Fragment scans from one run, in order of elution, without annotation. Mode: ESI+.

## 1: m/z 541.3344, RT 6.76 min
s [> 30 %] at m/z 104.107	485.268.
m [5–30 %] at m/z 146.983	184.074	339.291	475.216	486.269	504.348.
w [≤ 5 %] at m/z 86.095	163.018	198.971	240.104	337.208	339.221	340.293	441.246	504.290	505.351.

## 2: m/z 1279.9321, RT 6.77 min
s [> 30 %] at m/z 184.074	522.360.
m [5–30 %] at m/z 104.107	523.365	758.576	759.581	1279.935.
w [≤ 5 %] at m/z 185.078	524.367	760.578.

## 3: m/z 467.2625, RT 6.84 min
s [> 30 %] at m/z 467.263.
m [5–30 %] at m/z 465.247.
w [≤ 5 %] at m/z 89.060	151.071	168.077	169.050	177.119	184.076	185.076	276.005	292.303	293.304	319.195	367.187	393.181	394.197	411.197	412.203.

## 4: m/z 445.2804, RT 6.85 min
s [> 30 %] at m/z 149.060	151.074	167.071	169.049	195.065	223.060.
m [5–30 %] at m/z 121.064	123.080	141.054	169.087	177.052	193.048	196.068	197.079	213.077	221.043	239.056	241.072.

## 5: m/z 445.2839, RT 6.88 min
s [> 30 %] at m/z 179.033	195.063	221.044.
m [5–30 %] at m/z 123.081	149.057	151.037	151.073	167.070	169.046	177.052	180.038	193.048	197.080	222.048	223.058	319.195	337.204	443.297.

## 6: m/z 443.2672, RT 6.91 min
s [> 30 %] at m/z 179.033	221.044	337.207.
m [5–30 %] at m/z 137.060	149.058	151.036	165.053	167.073	180.035	193.046	195.064	211.058	213.080	222.048	223.058	239.053	319.192	338.208.

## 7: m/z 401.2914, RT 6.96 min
s [> 30 %] at m/z 319.196	337.206	338.211.
m [5–30 %] at m/z 109.026	125.000	147.003	163.014	164.019	181.027	184.073	216.974	221.223	295.191	313.206	320.202	331.215	341.201.
w [≤ 5 %] at m/z 262.265.

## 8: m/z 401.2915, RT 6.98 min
s [> 30 %] at m/z 319.193	337.202	338.208.
m [5–30 %] at m/z 86.097	124.998	163.014	181.024	184.071	216.975	264.270	295.191	313.199	314.208	320.198	331.216	341.193	356.213.
w [≤ 5 %] at m/z 335.191.

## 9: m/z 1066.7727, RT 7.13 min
s [> 30 %] at m/z 184.076	546.349	597.487	721.487	780.553	781.559.
m [5–30 %] at m/z 146.983	478.347	487.274	547.354	575.506	576.522	598.498	722.493	782.570.
w [≤ 5 %] at m/z 466.231	524.332	721.410.

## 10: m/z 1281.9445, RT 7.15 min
s [> 30 %] at m/z 184.074.
m [5–30 %] at m/z 185.077	524.371	525.381	758.574	759.577.
w [≤ 5 %] at m/z 760.559	780.554	1281.938.

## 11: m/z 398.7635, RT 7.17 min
s [> 30 %] at m/z 319.198	337.206.
m [5–30 %] at m/z 125.000	163.016	184.073	216.984	313.207	320.197	331.218	338.209	355.216.
w [≤ 5 %] at m/z 86.093	98.982	162.946	166.062	240.032	257.108	339.213.

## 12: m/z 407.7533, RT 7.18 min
s [> 30 %] at m/z 163.016	184.074.
m [5–30 %] at m/z 116.985	125.000	134.998	136.997	169.019	170.996	174.993	181.028	185.011	187.007	189.005	262.253	264.268	281.095	334.169	335.171.

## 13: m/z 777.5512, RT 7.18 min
s [> 30 %] at m/z 146.981	184.073	575.503	597.487	721.479.
m [5–30 %] at m/z 86.096	185.072	239.240	465.238	478.333	502.331	503.334	576.512	598.490	722.487.
w [≤ 5 %] at m/z 164.992	263.239	479.337.

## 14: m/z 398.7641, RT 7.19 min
s [> 30 %] at m/z 319.196	337.206.
m [5–30 %] at m/z 124.997	163.017	181.027	184.073	216.979	313.206	320.200	331.217	338.208	355.216.
w [≤ 5 %] at m/z 162.947	166.062	198.972	257.107	262.249	295.197.

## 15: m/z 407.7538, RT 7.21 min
s [> 30 %] at m/z 184.072.
m [5–30 %] at m/z 124.997	140.986	157.016	163.014	169.012	174.993	181.022	188.974	189.005	190.998	255.063	262.256	264.272	333.149	334.176	335.164	336.171.

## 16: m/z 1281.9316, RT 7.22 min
s [> 30 %] at m/z 184.073	524.371	758.571.
m [5–30 %] at m/z 104.106	525.376	759.575	1281.936.
w [≤ 5 %] at m/z 185.076	506.366	526.380	760.582.

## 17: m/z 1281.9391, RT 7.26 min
s [> 30 %] at m/z 184.072	524.370	758.570.
m [5–30 %] at m/z 185.076	525.375	759.573	1281.944.
w [≤ 5 %] at m/z 104.106	506.361	526.376	760.578.

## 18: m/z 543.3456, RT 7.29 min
s [> 30 %] at m/z 104.105	184.071	487.282.
m [5–30 %] at m/z 86.094	146.982	299.060	300.058	341.305	506.305	506.361.
w [≤ 5 %] at m/z 216.976	240.104	301.057	337.202	341.264	443.251	488.283	507.368.

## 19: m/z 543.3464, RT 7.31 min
s [> 30 %] at m/z 184.071	487.280.
m [5–30 %] at m/z 86.095	104.106	146.981	299.058	337.202	341.303	443.251	478.335	488.275.
w [≤ 5 %] at m/z 133.083	163.021	180.958	283.259	341.181	487.184	507.353.

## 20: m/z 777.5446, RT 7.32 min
s [> 30 %] at m/z 146.980	184.071	575.505	597.482	721.475.
m [5–30 %] at m/z 86.095	133.084	164.990	185.073	465.236	478.328	479.331	502.328	503.332	576.503	598.485	722.484.
w [≤ 5 %] at m/z 263.234.

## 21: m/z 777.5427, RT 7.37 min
s [> 30 %] at m/z 146.979	184.069	575.496	597.478	721.469.
m [5–30 %] at m/z 86.093	133.083	185.070	191.127	465.230	478.322	479.319	502.323	503.318	576.505	597.419	598.485	722.467.

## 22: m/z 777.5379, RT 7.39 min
s [> 30 %] at m/z 146.981	184.073	597.482	721.475.
m [5–30 %] at m/z 86.095	133.086	185.072	465.237	478.327	479.326	502.326	503.321	575.499	576.513	598.487	722.469.
w [≤ 5 %] at m/z 147.101	598.424.

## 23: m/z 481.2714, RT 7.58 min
s [> 30 %] at m/z 481.272.
m [5–30 %] at m/z 299.058	479.256.
w [≤ 5 %] at m/z 107.050	215.085	216.965	223.061	225.040	225.122	226.009	281.051	300.064	301.057	355.069	425.203.

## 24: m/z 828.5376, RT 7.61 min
s [> 30 %] at m/z 184.070.
m [5–30 %] at m/z 146.978	645.475	646.485	769.473	828.538.
w [≤ 5 %] at m/z 133.086	147.099	185.073	575.491	623.489	624.511	647.491	770.475	771.469.

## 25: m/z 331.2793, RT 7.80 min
s [> 30 %] at m/z 95.082	109.096	313.267.
m [5–30 %] at m/z 81.066	91.048	93.065	96.084	97.092	101.053	103.075	110.099	123.111	165.165	221.221	239.231	257.245	258.248	314.267.

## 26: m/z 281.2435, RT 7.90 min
s [> 30 %] at m/z 91.051	93.067	95.083	105.067	107.083	109.099	119.083	121.099	123.112	133.099	147.115	149.130	161.126.
m [5–30 %] at m/z 81.066	135.111	163.145	189.160	245.224.

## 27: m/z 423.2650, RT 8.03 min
s [> 30 %] at m/z 184.071	423.264.
m [5–30 %] at m/z 124.998	151.152	157.013	163.013	169.011	173.021	182.995	183.048	193.055	203.014	367.198.

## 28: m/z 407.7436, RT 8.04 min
s [> 30 %] at m/z 184.069.
m [5–30 %] at m/z 98.983	124.997	130.999	140.979	153.017	163.012	170.993	174.988	181.024	185.005	189.003	199.021	201.000	262.254	264.265	334.167	335.149.

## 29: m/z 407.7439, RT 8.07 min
s [> 30 %] at m/z 184.070.
m [5–30 %] at m/z 86.093	124.997	130.997	136.996	153.021	163.010	169.012	170.991	174.987	185.006	188.999	191.000	215.018	225.037	262.248	264.263	334.167.

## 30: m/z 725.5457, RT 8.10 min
s [> 30 %] at m/z 147.045	184.070	542.484	543.485	666.479	667.479.
m [5–30 %] at m/z 133.079	143.103	145.066	146.979	147.101	148.048	149.048	177.112	189.093	191.070	205.141	225.032.

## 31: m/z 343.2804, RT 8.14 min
s [> 30 %] at m/z 184.070	264.265.
m [5–30 %] at m/z 86.095	124.995	185.069	256.259	265.266.
w [≤ 5 %] at m/z 96.080	240.936.

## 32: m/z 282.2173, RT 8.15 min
s [> 30 %] at m/z 134.094	282.216.
m [5–30 %] at m/z 135.095	174.990	210.120	211.131.
w [≤ 5 %] at m/z 129.069	228.889	236.880	256.886.

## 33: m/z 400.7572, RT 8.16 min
s [> 30 %] at m/z 184.070.
m [5–30 %] at m/z 86.092	124.995	169.014	185.074	264.269	272.984	319.191	337.203	338.203.
w [≤ 5 %] at m/z 115.959	154.996	208.023	250.070	258.001	259.997	273.989	318.160.

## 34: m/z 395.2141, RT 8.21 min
s [> 30 %] at m/z 116.978	174.987	176.982	177.000	185.006	189.002.
m [5–30 %] at m/z 142.999	148.958	155.013	157.014	158.993	170.992	173.005	181.048	187.003	191.000	199.025	203.018.

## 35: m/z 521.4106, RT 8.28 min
s [> 30 %] at m/z 167.069	184.070	251.122	467.258.
m [5–30 %] at m/z 104.101	107.082	109.096	149.055	151.068	169.049	175.147	195.063	213.068	223.057	223.131	224.134	241.065	465.247.

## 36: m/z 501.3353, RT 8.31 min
s [> 30 %] at m/z 149.057	151.073	167.067	169.047	195.063	223.058	241.070	251.127.
m [5–30 %] at m/z 121.062	123.078	169.083	177.053	196.066	197.080	213.075	221.042	223.132	499.301.

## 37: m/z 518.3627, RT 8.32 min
s [> 30 %] at m/z 151.073	167.067	169.046	195.061	213.072	223.056	241.066	251.124.
m [5–30 %] at m/z 149.057	169.082	177.053	184.070	196.066	197.077	221.040	223.129	239.050	297.130.

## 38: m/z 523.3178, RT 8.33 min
s [> 30 %] at m/z 523.311.
m [5–30 %] at m/z 184.070	467.250	521.297.
w [≤ 5 %] at m/z 104.105	124.994	185.075	195.060	197.066	262.000	389.246	393.181	411.187	465.231	466.241	468.255.

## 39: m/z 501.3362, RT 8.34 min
s [> 30 %] at m/z 149.057	151.072	167.067	169.047	179.031	195.062	221.040	223.056	241.068.
m [5–30 %] at m/z 123.077	141.051	151.038	180.036	193.046	197.076	211.056	213.072	222.047.

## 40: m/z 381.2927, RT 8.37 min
s [> 30 %] at m/z 130.997	140.984	157.014	167.038	170.993	174.989	176.986	185.010	187.004	189.007	199.026	203.021.
m [5–30 %] at m/z 142.995	144.997	153.016	181.053	190.998	193.055.

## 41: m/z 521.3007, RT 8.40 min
s [> 30 %] at m/z 184.069	521.301.
m [5–30 %] at m/z 104.106	124.995	167.066	179.071	195.061	196.068	213.069	214.075	223.058	223.127	241.065	256.003	409.179	465.241	466.236	467.248.

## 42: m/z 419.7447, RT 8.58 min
s [> 30 %] at m/z 163.013	184.069.
m [5–30 %] at m/z 124.996	140.980	142.996	157.014	167.003	174.985	181.021	182.972	185.007	189.001	190.997	199.021	213.008	223.023	241.028	358.169.

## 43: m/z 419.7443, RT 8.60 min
s [> 30 %] at m/z 124.997	163.012	184.069.
m [5–30 %] at m/z 98.983	136.998	140.982	153.987	154.998	157.015	161.006	166.998	174.983	181.020	185.007	189.003	190.997	223.020	272.988.

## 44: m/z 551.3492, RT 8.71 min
s [> 30 %] at m/z 551.348.
m [5–30 %] at m/z 493.269	495.285	549.336.
w [≤ 5 %] at m/z 165.072	165.092	166.086	184.075	421.216.

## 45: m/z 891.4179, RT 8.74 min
s [> 30 %] at m/z 184.069	891.410.
m [5–30 %] at m/z 133.079	147.041	158.081	185.071	191.067	235.098	627.516.
w [≤ 5 %] at m/z 77.002	99.079	124.997	145.061	173.091	189.085	221.137	233.115	517.339.

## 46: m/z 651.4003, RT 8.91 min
s [> 30 %] at m/z 651.401.
m [5–30 %] at m/z 184.069	595.334	649.381.
w [≤ 5 %] at m/z 87.096	133.096	185.073	204.079	307.034	363.175	371.160	373.160	389.182	521.268	522.270	593.321	596.331	606.423.

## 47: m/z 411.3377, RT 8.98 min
s [> 30 %] at m/z 411.337.
m [5–30 %] at m/z 184.071	264.270.
w [≤ 5 %] at m/z 124.997	161.005	181.026	190.995.

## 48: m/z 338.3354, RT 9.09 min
s [> 30 %] at m/z 93.067	95.083	97.063	97.098	100.073	107.083	109.098	111.077	114.089	121.099	125.093	135.114	149.128	163.146	177.160	296.325	303.300	338.334.

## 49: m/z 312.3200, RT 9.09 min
s [> 30 %] at m/z 312.320.
m [5–30 %] at m/z 102.086	125.058	144.130	186.183	214.213.
w [≤ 5 %] at m/z 157.087.

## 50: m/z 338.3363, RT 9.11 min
s [> 30 %] at m/z 93.066	95.083	97.062	97.098	100.073	107.082	109.098	111.077	111.114	114.088	121.098	125.092	128.102	135.113	139.108	149.129	296.324	338.335.

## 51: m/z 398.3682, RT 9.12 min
s [> 30 %] at m/z 95.084	97.099	107.082	109.097	111.076	114.085	121.097	135.113	149.129	303.299	321.311	338.334.
m [5–30 %] at m/z 97.063	100.073	111.113	139.107	163.144	184.166.

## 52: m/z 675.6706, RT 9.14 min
s [> 30 %] at m/z 184.069	338.335.
m [5–30 %] at m/z 97.098	109.098	111.113	114.088	121.098	128.103	135.112	142.118	149.129	156.134	163.144	198.181	303.298	321.309	322.312	339.339.

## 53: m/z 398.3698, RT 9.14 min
s [> 30 %] at m/z 97.100	109.098	114.089	121.098	135.115	149.129	153.124	184.070	303.295	321.310	338.335.
m [5–30 %] at m/z 93.066	107.082	111.079	111.116	128.102	142.120	163.146.

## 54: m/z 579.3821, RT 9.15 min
s [> 30 %] at m/z 579.378.
m [5–30 %] at m/z 465.235	467.252	577.370.
w [≤ 5 %] at m/z 184.069	207.162	393.186	466.229	523.319.

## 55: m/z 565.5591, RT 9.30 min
s [> 30 %] at m/z 282.274	310.305.
m [5–30 %] at m/z 281.291	283.279	299.298	309.323	311.311	327.332	328.335.
w [≤ 5 %] at m/z 282.214	300.302	310.251	565.566.

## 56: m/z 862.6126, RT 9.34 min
s [> 30 %] at m/z 264.264	520.500.
m [5–30 %] at m/z 184.069	252.265	265.267	282.275	502.494	521.505.
w [≤ 5 %] at m/z 256.259	283.276	490.482	503.491	504.503	844.614	845.616.

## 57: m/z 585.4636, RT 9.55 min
s [> 30 %] at m/z 585.464.
w [≤ 5 %] at m/z 264.116	282.281	299.308.

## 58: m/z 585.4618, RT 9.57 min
s [> 30 %] at m/z 585.463.
w [≤ 5 %] at m/z 95.087	558.004.

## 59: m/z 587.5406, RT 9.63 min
s [> 30 %] at m/z 585.464	587.540.
w [≤ 5 %] at m/z 307.109	363.169	419.233	558.007.

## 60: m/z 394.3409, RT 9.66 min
s [> 30 %] at m/z 394.343.
m [5–30 %] at m/z 134.094	184.068.
w [≤ 5 %] at m/z 125.000	135.092	149.021	185.071	236.232	264.267	322.247	323.260	324.255.

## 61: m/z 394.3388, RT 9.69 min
s [> 30 %] at m/z 184.071	394.341.
m [5–30 %] at m/z 124.995	134.093	149.023	185.071	264.250.
w [≤ 5 %] at m/z 265.263.

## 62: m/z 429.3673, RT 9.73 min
s [> 30 %] at m/z 165.087.
m [5–30 %] at m/z 137.094	149.094	151.072	163.110	166.093	175.108	177.088	191.104	201.123	205.117	219.134	233.152	429.371.
w [≤ 5 %] at m/z 159.109	173.127	175.076	289.216.

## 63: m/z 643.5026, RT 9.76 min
s [> 30 %] at m/z 643.504.

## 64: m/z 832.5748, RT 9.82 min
s [> 30 %] at m/z 184.070.
m [5–30 %] at m/z 146.980	185.073	649.504	650.509	773.508	832.573.
w [≤ 5 %] at m/z 86.093	184.019	191.069	283.992	341.300	627.532	647.504	648.504	652.579	771.486	774.531.

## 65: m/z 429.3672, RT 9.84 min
s [> 30 %] at m/z 165.088.
m [5–30 %] at m/z 137.092	149.093	151.074	163.108	166.091	167.068	175.109	177.087	187.108	191.103	205.119	219.135	233.149	429.367.
w [≤ 5 %] at m/z 109.099	189.089	201.124.

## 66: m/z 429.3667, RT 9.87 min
s [> 30 %] at m/z 165.088.
m [5–30 %] at m/z 149.093	151.072	163.108	166.091	167.066	175.107	177.087	187.106	191.103	205.119	219.134	233.150	429.369.
w [≤ 5 %] at m/z 179.102	201.124	203.099	247.165.

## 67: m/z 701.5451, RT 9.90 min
s [> 30 %] at m/z 184.070	701.546.
w [≤ 5 %] at m/z 104.105	185.071	313.281	355.015.

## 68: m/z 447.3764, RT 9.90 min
s [> 30 %] at m/z 165.088.
m [5–30 %] at m/z 107.080	121.096	122.071	135.076	149.025	149.092	166.083	166.108	175.104	177.089	181.081	191.099	205.118	216.148	219.133	429.364.

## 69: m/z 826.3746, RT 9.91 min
s [> 30 %] at m/z 184.072	826.365.
m [5–30 %] at m/z 133.083	147.045	148.046	165.053	167.049	177.107	189.087	191.068	195.045	221.131	225.040	309.182	355.068	357.064	569.303	701.371.

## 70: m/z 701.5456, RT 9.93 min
s [> 30 %] at m/z 184.070	701.544.
m [5–30 %] at m/z 185.072.
w [≤ 5 %] at m/z 125.000	339.265	561.512	699.524.

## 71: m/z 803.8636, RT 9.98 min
s [> 30 %] at m/z 146.978	184.069.
m [5–30 %] at m/z 147.044	599.506	601.511	621.478	622.486	623.494	745.462	746.479	747.494	803.863.
w [≤ 5 %] at m/z 86.090	145.064	167.054	177.108	189.088	624.498.

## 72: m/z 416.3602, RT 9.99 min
s [> 30 %] at m/z 151.073.
m [5–30 %] at m/z 123.077	138.059	150.066	152.074	163.107	164.080	177.089	191.102	205.123	416.357.
w [≤ 5 %] at m/z 99.043	111.042	192.107.

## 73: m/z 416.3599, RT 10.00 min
s [> 30 %] at m/z 151.073	191.103.
m [5–30 %] at m/z 150.062	152.077	177.088	192.106	416.360.
w [≤ 5 %] at m/z 122.069	123.075	124.087	135.078	153.054	163.058	163.111	164.080	176.083	178.098	184.060.

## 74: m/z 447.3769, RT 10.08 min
s [> 30 %] at m/z 135.078	163.073	165.089.
m [5–30 %] at m/z 107.082	137.092	139.072	164.076	166.094	177.085	177.120	181.082	191.099	205.118	402.379	429.372	430.364	445.272	447.373.

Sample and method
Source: Homo sapiens
Mass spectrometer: maXis
Study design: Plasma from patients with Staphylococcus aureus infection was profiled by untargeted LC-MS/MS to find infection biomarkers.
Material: plasma
Dataset: S aureus infection biomarkers
